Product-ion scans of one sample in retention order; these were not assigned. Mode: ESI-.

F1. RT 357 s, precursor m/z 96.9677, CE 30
mz=78.957 h=100; mz=96.968 h=20

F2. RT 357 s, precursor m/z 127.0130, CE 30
mz=69.935 h=6; mz=69.938 h=8
mz=82.028 h=34; mz=83.049 h=8
mz=84.043 h=12; mz=100.853 h=5
mz=127.013 h=100

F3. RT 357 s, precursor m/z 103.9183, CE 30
mz=59.012 h=3; mz=72.991 h=8
mz=75.007 h=8; mz=87.923 h=1
mz=103.918 h=100

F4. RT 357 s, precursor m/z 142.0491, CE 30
mz=71.048 h=6; mz=99.043 h=24
mz=114.054 h=7; mz=142.049 h=100

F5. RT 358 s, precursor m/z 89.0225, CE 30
mz=60.991 h=28; mz=71.012 h=2
mz=87.007 h=3; mz=89.023 h=100

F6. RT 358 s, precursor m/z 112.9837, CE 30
mz=68.994 h=100; mz=69.033 h=22
mz=85.028 h=20; mz=112.984 h=4

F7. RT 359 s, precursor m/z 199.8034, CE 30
mz=88.986 h=4; mz=99.924 h=3
mz=103.918 h=21; mz=110.968 h=7
mz=124.889 h=6; mz=125.897 h=3
mz=139.111 h=3; mz=143.908 h=12
mz=162.837 h=61; mz=164.834 h=62
mz=171.903 h=4; mz=199.803 h=100

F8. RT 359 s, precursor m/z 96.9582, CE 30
mz=78.957 h=100; mz=96.958 h=43

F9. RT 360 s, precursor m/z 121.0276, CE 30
mz=66.033 h=1; mz=93.033 h=1
mz=94.028 h=17; mz=108.020 h=1
mz=121.028 h=100

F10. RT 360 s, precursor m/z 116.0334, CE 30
mz=59.012 h=6; mz=73.028 h=100
mz=88.038 h=4; mz=98.023 h=5
mz=99.007 h=9; mz=99.924 h=52
mz=116.033 h=11

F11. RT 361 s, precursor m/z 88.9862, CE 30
mz=60.991 h=100; mz=71.012 h=10
mz=88.986 h=55

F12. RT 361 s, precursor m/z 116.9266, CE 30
mz=72.007 h=1; mz=73.028 h=30
mz=74.023 h=3; mz=99.007 h=3
mz=99.924 h=13; mz=116.927 h=100

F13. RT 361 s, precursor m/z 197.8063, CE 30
mz=61.987 h=3; mz=103.918 h=26
mz=122.892 h=9; mz=123.900 h=4
mz=141.911 h=12; mz=160.840 h=32
mz=162.837 h=85; mz=169.906 h=4
mz=197.806 h=100

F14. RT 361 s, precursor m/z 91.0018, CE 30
mz=62.996 h=100; mz=65.013 h=49

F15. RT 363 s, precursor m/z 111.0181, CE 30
mz=67.017 h=1; mz=67.028 h=1
mz=68.012 h=1; mz=70.028 h=1
mz=83.012 h=1; mz=83.049 h=1
mz=111.018 h=100

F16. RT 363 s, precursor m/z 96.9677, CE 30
mz=78.957 h=100; mz=96.968 h=20

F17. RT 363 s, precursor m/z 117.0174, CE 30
mz=59.012 h=6; mz=72.007 h=5
mz=73.028 h=100; mz=74.023 h=8
mz=74.031 h=4; mz=99.007 h=8
mz=99.924 h=42; mz=100.924 h=6
mz=117.017 h=23

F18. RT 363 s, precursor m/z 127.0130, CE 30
mz=58.965 h=5; mz=59.012 h=5
mz=69.937 h=19; mz=82.028 h=29
mz=83.048 h=6; mz=84.044 h=10
mz=127.013 h=100

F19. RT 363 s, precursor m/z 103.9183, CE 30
mz=59.012 h=3; mz=72.991 h=9
mz=74.023 h=1; mz=75.007 h=7
mz=87.923 h=3; mz=103.918 h=100

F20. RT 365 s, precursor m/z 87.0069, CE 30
mz=54.101 h=2; mz=59.012 h=4
mz=60.332 h=2; mz=62.442 h=2
mz=65.470 h=2; mz=69.381 h=9
mz=70.821 h=2; mz=87.007 h=100

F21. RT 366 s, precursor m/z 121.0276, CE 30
mz=66.033 h=1; mz=68.920 h=1
mz=93.033 h=1; mz=94.028 h=15
mz=108.020 h=1; mz=121.028 h=100

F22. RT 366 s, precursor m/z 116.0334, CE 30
mz=59.012 h=5; mz=73.028 h=100
mz=74.023 h=5; mz=88.038 h=4
mz=98.023 h=5; mz=99.007 h=8
mz=99.924 h=46; mz=116.034 h=12

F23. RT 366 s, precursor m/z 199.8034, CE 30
mz=88.986 h=6; mz=103.918 h=23
mz=110.968 h=9; mz=124.889 h=8
mz=125.897 h=5; mz=139.111 h=4
mz=143.908 h=11; mz=156.101 h=3
mz=162.837 h=64; mz=164.834 h=59
mz=171.903 h=4; mz=199.803 h=100

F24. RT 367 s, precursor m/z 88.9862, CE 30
mz=60.991 h=100; mz=71.012 h=12
mz=88.986 h=55

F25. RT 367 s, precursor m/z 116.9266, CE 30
mz=59.012 h=2; mz=72.007 h=1
mz=73.028 h=29; mz=74.023 h=2
mz=99.007 h=4; mz=99.924 h=14
mz=100.924 h=2; mz=116.927 h=100

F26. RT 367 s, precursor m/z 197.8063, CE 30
mz=103.918 h=29; mz=122.892 h=9
mz=123.900 h=5; mz=141.911 h=12
mz=160.840 h=33; mz=162.837 h=88
mz=169.906 h=5; mz=197.806 h=100

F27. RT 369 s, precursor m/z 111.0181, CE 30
mz=55.017 h=1; mz=67.017 h=1
mz=67.028 h=1; mz=68.012 h=1
mz=70.028 h=1; mz=83.048 h=1
mz=84.007 h=1; mz=87.901 h=1
mz=111.018 h=100

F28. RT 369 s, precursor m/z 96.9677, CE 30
mz=78.957 h=100; mz=96.968 h=18

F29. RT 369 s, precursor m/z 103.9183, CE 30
mz=59.012 h=4; mz=72.991 h=10
mz=75.007 h=7; mz=87.923 h=4
mz=103.918 h=100

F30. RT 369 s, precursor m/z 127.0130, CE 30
mz=82.028 h=22; mz=83.048 h=6
mz=84.044 h=9; mz=85.028 h=6
mz=86.023 h=5; mz=127.013 h=100

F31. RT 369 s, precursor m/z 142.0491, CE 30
mz=99.043 h=9; mz=114.054 h=6
mz=115.039 h=7; mz=142.049 h=100

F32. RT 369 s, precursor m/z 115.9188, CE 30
mz=59.012 h=6; mz=72.044 h=4
mz=73.028 h=100; mz=74.023 h=6
mz=98.023 h=5; mz=99.007 h=11
mz=99.924 h=55; mz=115.919 h=70

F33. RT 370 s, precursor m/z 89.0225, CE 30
mz=60.991 h=30; mz=71.012 h=2
mz=87.007 h=1; mz=89.023 h=100

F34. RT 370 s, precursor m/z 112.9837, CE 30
mz=68.994 h=100; mz=69.033 h=24
mz=72.007 h=5; mz=85.028 h=24

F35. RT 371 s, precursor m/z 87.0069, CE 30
mz=59.012 h=2; mz=69.571 h=3
mz=85.195 h=2; mz=87.007 h=100

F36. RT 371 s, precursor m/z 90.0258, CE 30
mz=60.991 h=16; mz=61.995 h=16
mz=62.995 h=8; mz=90.026 h=100

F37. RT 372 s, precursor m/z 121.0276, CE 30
mz=66.033 h=1; mz=94.028 h=17
mz=121.028 h=100

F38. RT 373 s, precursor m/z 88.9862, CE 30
mz=60.991 h=100; mz=71.012 h=7
mz=87.007 h=7; mz=88.986 h=58

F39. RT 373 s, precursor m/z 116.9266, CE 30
mz=72.007 h=1; mz=73.028 h=32
mz=74.023 h=2; mz=99.007 h=3
mz=99.924 h=14; mz=100.924 h=1
mz=116.927 h=100

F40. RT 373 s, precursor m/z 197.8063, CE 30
mz=103.918 h=33; mz=122.892 h=10
mz=123.900 h=4; mz=141.911 h=15
mz=160.840 h=34; mz=162.837 h=90
mz=169.905 h=5; mz=197.806 h=100

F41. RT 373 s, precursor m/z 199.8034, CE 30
mz=88.986 h=4; mz=103.918 h=22
mz=110.968 h=10; mz=124.889 h=7
mz=125.897 h=4; mz=139.111 h=4
mz=143.908 h=10; mz=156.101 h=4
mz=162.837 h=65; mz=164.834 h=59
mz=171.903 h=3; mz=199.803 h=100

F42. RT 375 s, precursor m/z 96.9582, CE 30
mz=78.957 h=100; mz=96.958 h=46

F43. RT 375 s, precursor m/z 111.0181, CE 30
mz=67.040 h=1; mz=68.012 h=1
mz=70.027 h=1; mz=83.012 h=1
mz=84.044 h=1; mz=84.921 h=1
mz=111.018 h=100

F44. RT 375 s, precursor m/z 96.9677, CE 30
mz=78.957 h=100; mz=96.968 h=18

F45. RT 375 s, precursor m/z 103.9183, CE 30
mz=59.012 h=3; mz=70.892 h=1
mz=72.991 h=8; mz=75.007 h=8
mz=87.924 h=3; mz=93.045 h=1
mz=103.918 h=100

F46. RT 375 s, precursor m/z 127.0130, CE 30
mz=79.011 h=5; mz=82.028 h=22
mz=83.048 h=22; mz=84.043 h=6
mz=86.023 h=6; mz=127.013 h=100

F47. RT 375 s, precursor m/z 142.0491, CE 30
mz=73.027 h=5; mz=99.043 h=10
mz=138.166 h=5; mz=142.049 h=100

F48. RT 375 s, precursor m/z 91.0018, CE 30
mz=62.996 h=100; mz=65.013 h=76

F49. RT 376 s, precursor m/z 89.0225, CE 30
mz=60.991 h=43; mz=71.012 h=4
mz=89.023 h=100

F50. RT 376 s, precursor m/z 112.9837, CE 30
mz=68.994 h=100; mz=69.033 h=24
mz=85.028 h=17

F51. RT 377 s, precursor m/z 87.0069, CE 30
mz=59.012 h=4; mz=68.930 h=13
mz=78.285 h=2; mz=79.186 h=2
mz=87.007 h=100

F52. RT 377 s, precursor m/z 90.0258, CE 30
mz=60.991 h=15; mz=61.995 h=7
mz=62.996 h=5; mz=68.909 h=1
mz=72.015 h=2; mz=73.959 h=1
mz=90.026 h=100

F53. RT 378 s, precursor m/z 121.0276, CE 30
mz=66.033 h=1; mz=68.921 h=1
mz=93.033 h=1; mz=94.028 h=15
mz=108.020 h=1; mz=121.028 h=100

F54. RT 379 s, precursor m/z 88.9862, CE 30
mz=60.991 h=100; mz=71.012 h=4
mz=88.986 h=55

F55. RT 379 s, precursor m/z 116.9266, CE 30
mz=59.012 h=2; mz=72.007 h=2
mz=73.028 h=37; mz=74.023 h=2
mz=99.007 h=4; mz=99.924 h=14
mz=100.924 h=2; mz=116.927 h=100

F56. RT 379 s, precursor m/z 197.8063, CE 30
mz=61.987 h=4; mz=103.918 h=37
mz=122.892 h=10; mz=123.900 h=7
mz=141.911 h=16; mz=160.840 h=35
mz=162.837 h=94; mz=169.906 h=7
mz=197.806 h=100

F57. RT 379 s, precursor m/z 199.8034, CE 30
mz=88.986 h=4; mz=99.924 h=3
mz=103.918 h=20; mz=110.968 h=8
mz=124.890 h=5; mz=125.897 h=4
mz=139.111 h=4; mz=143.908 h=9
mz=156.101 h=3; mz=162.837 h=58
mz=164.834 h=53; mz=171.903 h=4
mz=199.803 h=100

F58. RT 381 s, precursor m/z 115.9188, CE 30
mz=59.012 h=6; mz=73.028 h=100
mz=74.023 h=5; mz=88.038 h=4
mz=98.023 h=4; mz=99.007 h=9
mz=99.924 h=50; mz=115.919 h=67

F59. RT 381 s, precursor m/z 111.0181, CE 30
mz=67.017 h=1; mz=67.028 h=1
mz=68.012 h=3; mz=70.028 h=1
mz=83.012 h=1; mz=83.048 h=1
mz=111.018 h=100

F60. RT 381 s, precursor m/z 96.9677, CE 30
mz=78.957 h=100; mz=96.968 h=18

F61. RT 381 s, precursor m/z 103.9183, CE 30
mz=59.012 h=3; mz=72.007 h=1
mz=72.991 h=6; mz=75.007 h=9
mz=87.923 h=3; mz=92.089 h=1
mz=103.918 h=100

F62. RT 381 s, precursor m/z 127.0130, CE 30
mz=82.028 h=22; mz=83.048 h=6
mz=84.044 h=9; mz=86.023 h=4
mz=99.007 h=6; mz=127.013 h=100

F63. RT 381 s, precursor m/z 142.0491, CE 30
mz=84.999 h=5; mz=85.028 h=6
mz=99.043 h=6; mz=114.054 h=9
mz=142.049 h=100

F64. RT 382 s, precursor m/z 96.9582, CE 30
mz=78.957 h=100; mz=96.958 h=43

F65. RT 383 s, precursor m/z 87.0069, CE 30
mz=51.726 h=2; mz=59.012 h=3
mz=68.930 h=11; mz=83.123 h=2
mz=87.007 h=100

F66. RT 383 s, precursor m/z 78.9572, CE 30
mz=63.961 h=3; mz=64.004 h=1
mz=69.887 h=2; mz=78.957 h=100

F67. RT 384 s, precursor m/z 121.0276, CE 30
mz=66.033 h=1; mz=93.033 h=1
mz=94.028 h=16; mz=108.020 h=2
mz=121.028 h=100

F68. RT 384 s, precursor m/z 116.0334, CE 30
mz=59.012 h=4; mz=71.048 h=4
mz=73.028 h=100; mz=74.023 h=7
mz=99.007 h=9; mz=99.924 h=58
mz=116.033 h=13

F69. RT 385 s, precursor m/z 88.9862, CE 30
mz=60.991 h=100; mz=71.012 h=10
mz=87.007 h=5; mz=88.986 h=67

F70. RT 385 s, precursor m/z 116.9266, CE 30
mz=59.012 h=2; mz=73.028 h=30
mz=74.023 h=2; mz=99.007 h=3
mz=99.924 h=13; mz=100.924 h=1
mz=116.927 h=100

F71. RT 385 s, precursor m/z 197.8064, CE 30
mz=61.987 h=4; mz=103.918 h=29
mz=122.892 h=8; mz=141.911 h=13
mz=160.840 h=33; mz=162.837 h=87
mz=169.906 h=6; mz=197.806 h=100

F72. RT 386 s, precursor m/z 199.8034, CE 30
mz=99.924 h=4; mz=103.918 h=23
mz=110.968 h=13; mz=124.889 h=9
mz=125.897 h=4; mz=139.111 h=5
mz=143.908 h=12; mz=162.837 h=57
mz=164.834 h=56; mz=171.903 h=5
mz=199.803 h=100

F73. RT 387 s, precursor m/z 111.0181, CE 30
mz=67.017 h=1; mz=67.028 h=1
mz=68.012 h=3; mz=83.012 h=1
mz=111.018 h=100

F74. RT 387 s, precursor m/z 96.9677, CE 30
mz=78.957 h=100; mz=96.968 h=18

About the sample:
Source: Homo sapiens
Strain: RKO
Material: colorectal cancer cells
Time: 72 h pyruvate deprivation
Genotype: wild type (negative control shRNA)
Method: negative mode, HSS T3 reversed phase
Treatment: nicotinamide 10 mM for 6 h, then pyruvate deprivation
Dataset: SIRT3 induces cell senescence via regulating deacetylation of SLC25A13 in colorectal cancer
